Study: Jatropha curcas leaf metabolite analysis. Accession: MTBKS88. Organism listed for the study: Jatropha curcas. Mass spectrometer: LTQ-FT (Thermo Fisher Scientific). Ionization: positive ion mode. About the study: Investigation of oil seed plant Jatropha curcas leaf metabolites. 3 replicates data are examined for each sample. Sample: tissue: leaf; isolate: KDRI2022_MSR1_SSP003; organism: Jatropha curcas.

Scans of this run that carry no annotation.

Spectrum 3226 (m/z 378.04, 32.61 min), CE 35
[310.01,999]

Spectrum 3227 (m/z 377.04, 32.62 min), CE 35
[308.00,302], [308.99,999]

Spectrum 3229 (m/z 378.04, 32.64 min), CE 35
[309.94,999]

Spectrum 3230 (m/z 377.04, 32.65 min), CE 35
[307.99,294], [309.00,999]

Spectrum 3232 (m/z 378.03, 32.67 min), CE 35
[309.98,999]

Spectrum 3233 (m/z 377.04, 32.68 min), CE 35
[307.99,301], [308.99,999]

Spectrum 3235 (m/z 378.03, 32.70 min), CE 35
[309.97,999]

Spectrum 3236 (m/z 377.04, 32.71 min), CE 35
[307.99,297], [308.98,999]

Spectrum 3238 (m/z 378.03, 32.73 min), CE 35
[309.95,999]

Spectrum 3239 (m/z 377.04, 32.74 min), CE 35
[308.01,302], [308.99,999]

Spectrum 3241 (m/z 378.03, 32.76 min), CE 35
[309.96,999]

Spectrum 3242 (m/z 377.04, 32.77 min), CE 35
[307.98,298], [308.97,999]

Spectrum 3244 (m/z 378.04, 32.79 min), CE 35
[309.97,999]

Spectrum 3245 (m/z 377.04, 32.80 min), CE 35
[308.00,300], [308.98,999]

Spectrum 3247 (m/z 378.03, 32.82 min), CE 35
[309.98,999]

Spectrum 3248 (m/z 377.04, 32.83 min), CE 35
[308.01,308], [309.00,999]

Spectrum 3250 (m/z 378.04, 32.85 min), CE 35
[309.99,999]

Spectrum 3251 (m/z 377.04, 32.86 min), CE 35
[307.98,313], [308.98,999]

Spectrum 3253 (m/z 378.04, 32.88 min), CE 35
[309.95,999]

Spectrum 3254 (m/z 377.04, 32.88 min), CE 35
[308.00,306], [308.99,999]

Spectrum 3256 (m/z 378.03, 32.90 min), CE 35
[309.96,999]

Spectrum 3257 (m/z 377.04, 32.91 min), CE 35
[308.00,295], [309.08,999]

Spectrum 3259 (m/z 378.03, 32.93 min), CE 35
[309.97,999]

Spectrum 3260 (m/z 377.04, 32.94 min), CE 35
[308.11,363], [309.04,999]

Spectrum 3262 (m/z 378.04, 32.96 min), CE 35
[309.96,999]

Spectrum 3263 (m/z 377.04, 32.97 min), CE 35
[308.00,298], [309.00,999]

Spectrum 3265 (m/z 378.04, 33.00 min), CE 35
[309.95,999]

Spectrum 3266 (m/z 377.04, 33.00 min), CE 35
[307.95,321], [308.97,999]

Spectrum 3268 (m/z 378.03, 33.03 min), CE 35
[309.97,999]

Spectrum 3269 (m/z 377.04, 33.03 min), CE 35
[307.99,301], [308.98,999]

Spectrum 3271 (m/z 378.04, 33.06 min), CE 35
[309.98,999]

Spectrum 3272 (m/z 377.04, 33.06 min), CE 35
[307.99,292], [308.98,999]

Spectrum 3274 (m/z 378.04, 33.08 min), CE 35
[309.99,999]

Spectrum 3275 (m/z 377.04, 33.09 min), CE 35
[307.99,293], [308.99,999]

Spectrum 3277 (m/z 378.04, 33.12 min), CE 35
[309.99,999]

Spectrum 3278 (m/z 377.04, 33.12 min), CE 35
[307.98,297], [308.99,999]

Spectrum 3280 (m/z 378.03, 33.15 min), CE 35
[309.96,999]

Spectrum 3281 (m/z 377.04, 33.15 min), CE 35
[308.01,298], [309.00,999]

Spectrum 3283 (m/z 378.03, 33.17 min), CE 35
[309.96,999]

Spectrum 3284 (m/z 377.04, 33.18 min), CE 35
[308.00,306], [308.99,999]

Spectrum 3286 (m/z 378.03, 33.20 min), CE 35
[308.82,10], [310.00,999]

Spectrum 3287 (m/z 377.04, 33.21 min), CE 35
[308.04,344], [308.99,999]

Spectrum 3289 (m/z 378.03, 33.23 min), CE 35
[309.98,999]

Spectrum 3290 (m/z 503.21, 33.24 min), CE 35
[184.04,948], [201.03,746], [241.19,151], [257.92,249], [259.13,432], [269.23,139], [331.12,581], [359.18,159], [373.11,217], [387.15,422], [401.20,604], [415.29,301], [427.26,202], [441.27,235], [443.28,999], [457.24,266], [485.24,909], [486.33,415]

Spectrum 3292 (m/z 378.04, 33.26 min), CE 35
[309.99,999]

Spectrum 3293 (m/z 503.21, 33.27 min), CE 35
[155.99,163], [184.03,840], [201.10,724], [223.20,134], [241.14,134], [257.97,195], [259.11,432], [331.20,537], [359.18,168], [387.19,438], [401.22,573], [415.23,318], [427.29,145], [441.16,248], [443.22,999], [457.26,308], [485.21,894], [486.27,407]

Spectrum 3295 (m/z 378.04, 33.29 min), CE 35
[309.96,999]

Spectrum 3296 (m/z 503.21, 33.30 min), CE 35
[156.05,176], [184.04,864], [201.06,771], [241.18,168], [257.95,212], [259.19,448], [331.12,548], [359.21,173], [373.23,184], [387.17,412], [401.19,610], [415.23,317], [427.27,152], [441.25,246], [443.33,999], [457.21,318], [485.23,904], [486.22,430]

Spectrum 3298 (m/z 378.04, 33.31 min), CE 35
[309.97,999]

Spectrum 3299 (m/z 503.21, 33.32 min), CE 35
[156.06,160], [184.10,840], [201.05,756], [241.15,171], [258.01,211], [259.16,401], [331.17,596], [359.19,159], [387.13,453], [401.18,629], [415.31,336], [427.28,202], [441.30,229], [443.24,999], [445.31,151], [457.21,341], [485.23,890], [486.30,420]

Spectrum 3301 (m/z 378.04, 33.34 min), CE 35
[309.96,999]

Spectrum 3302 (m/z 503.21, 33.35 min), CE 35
[156.05,142], [184.02,794], [201.05,733], [241.21,162], [257.94,214], [259.13,435], [331.09,470], [359.29,165], [387.14,507], [401.19,531], [415.30,333], [427.23,158], [441.22,239], [443.26,999], [445.32,165], [457.32,291], [485.20,758], [486.27,360]

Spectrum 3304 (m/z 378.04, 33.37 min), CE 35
[309.98,999]

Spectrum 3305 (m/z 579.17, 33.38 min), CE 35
[271.11,999], [433.11,80]

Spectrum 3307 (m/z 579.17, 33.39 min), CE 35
[271.11,999], [433.13,83]

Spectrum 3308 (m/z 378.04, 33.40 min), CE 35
[309.96,999]

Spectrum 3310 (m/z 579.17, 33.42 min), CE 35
[271.11,999], [433.13,76]

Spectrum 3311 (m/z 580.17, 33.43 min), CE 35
[271.14,999], [272.10,843], [433.08,57], [434.06,111]

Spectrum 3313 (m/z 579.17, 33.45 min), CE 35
[271.11,999], [433.15,82]

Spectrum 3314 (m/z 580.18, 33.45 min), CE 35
[271.12,999], [272.10,739], [433.08,66], [434.14,95]

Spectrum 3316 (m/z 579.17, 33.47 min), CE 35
[271.10,999], [433.12,79]

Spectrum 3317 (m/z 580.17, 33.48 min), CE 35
[271.14,999], [272.11,948], [433.09,52], [434.05,109]

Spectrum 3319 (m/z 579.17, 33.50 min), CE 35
[271.09,999], [433.06,83]

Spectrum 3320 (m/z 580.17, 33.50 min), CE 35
[271.13,960], [272.13,999], [433.18,50], [434.07,122]

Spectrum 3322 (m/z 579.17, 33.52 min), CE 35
[271.11,999], [433.06,79]

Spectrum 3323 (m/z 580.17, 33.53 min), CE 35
[271.16,999], [272.13,988], [433.08,48], [434.11,126]

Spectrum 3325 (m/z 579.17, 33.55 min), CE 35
[271.09,999], [433.15,84]

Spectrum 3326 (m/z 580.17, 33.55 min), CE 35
[271.13,999], [272.12,946], [433.11,52], [434.07,113]

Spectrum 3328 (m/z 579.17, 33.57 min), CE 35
[271.10,999], [433.06,79]

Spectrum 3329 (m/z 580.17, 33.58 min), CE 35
[271.09,999], [272.08,869], [367.20,16], [433.08,59], [434.13,108]

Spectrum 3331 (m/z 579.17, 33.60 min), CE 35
[271.08,999], [433.04,85]

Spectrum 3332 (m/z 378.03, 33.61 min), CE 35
[309.98,999]

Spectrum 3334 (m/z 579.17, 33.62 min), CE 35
[271.09,999], [433.11,81]

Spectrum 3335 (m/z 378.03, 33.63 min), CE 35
[310.00,999]
